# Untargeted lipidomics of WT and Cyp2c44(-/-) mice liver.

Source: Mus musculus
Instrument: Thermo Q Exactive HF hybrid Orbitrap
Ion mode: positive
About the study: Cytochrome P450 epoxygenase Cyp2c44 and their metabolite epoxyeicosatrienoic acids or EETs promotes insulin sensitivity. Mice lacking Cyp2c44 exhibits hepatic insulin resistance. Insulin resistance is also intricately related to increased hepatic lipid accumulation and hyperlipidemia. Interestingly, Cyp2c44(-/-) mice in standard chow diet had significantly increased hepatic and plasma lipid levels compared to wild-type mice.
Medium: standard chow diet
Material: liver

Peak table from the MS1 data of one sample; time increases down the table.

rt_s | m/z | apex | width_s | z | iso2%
425 | 621.4338 | 1.3e6 | 8 | - | -
425 | 764.5211 | 1.1e6 | 5 | - | -
425 | 582.4733 | 1.1e6 | 6 | - | -
425 | 628.5505 | 1.1e6 | 14 | - | -
425 | 638.4288 | 1.1e6 | 3 | - | -
426 | 796.5507 | 9.6e6 | 5 | 1 | -
426 | 898.5810 | 7.9e6 | 5 | 1 | 21
426 | 882.5867 | 7.3e6 | 5 | 1 | -
426 | 880.5727 | 6.6e6 | 7 | 1 | -
426 | 772.5506 | 6.3e6 | 5 | 1 | -
426 | 474.3783 | 6.1e6 | 13 | 1 | -
426 | 774.5287 | 5.9e6 | 10 | - | -
426 | 524.3707 | 5.5e6 | 8 | 1 | -
426 | 772.5135 | 5.2e6 | 7 | 1 | -
426 | 748.5134 | 5.2e6 | 5 | 1 | -
426 | 654.4584 | 5.1e6 | 12 | 1 | -
426 | 804.5762 | 5.0e6 | 7 | 1 | -
426 | 906.5722 | 4.3e6 | 14 | 1 | 26
426 | 467.3342 | 4.1e6 | 6 | - | -
426 | 622.5049 | 4.1e6 | 7 | 1 | -
426 | 425.3985 | 4.0e6 | 11 | - | -
426 | 310.3104 | 3.4e6 | 4 | - | -
426 | 624.4833 | 3.3e6 | 14 | 1 | -
426 | 746.4968 | 3.2e6 | 3 | - | -
426 | 589.4461 | 3.1e6 | 12 | 1 | -
426 | 631.4192 | 3.0e6 | 5 | 1 | -
426 | 656.4734 | 2.9e6 | 13 | - | -
426 | 643.4191 | 2.8e6 | 8 | 1 | -
426 | 447.3805 | 2.5e6 | 8 | - | -
426 | 556.4937 | 2.5e6 | 10 | 1 | -
426 | 466.3344 | 2.5e6 | 3 | - | -
426 | 806.5311 | 2.3e6 | 4 | - | -
426 | 688.4620 | 2.3e6 | 5 | - | -
426 | 613.4459 | 2.1e6 | 5 | - | -
426 | 336.2896 | 2.0e6 | 5 | - | -
426 | 638.3386 | 2.0e6 | 3 | - | -
426 | 661.4293 | 1.8e6 | 5 | - | -
426 | 876.5324 | 1.8e6 | 7 | 1 | -
426 | 629.4407 | 1.8e6 | 5 | - | -
426 | 612.5205 | 1.7e6 | 15 | - | -
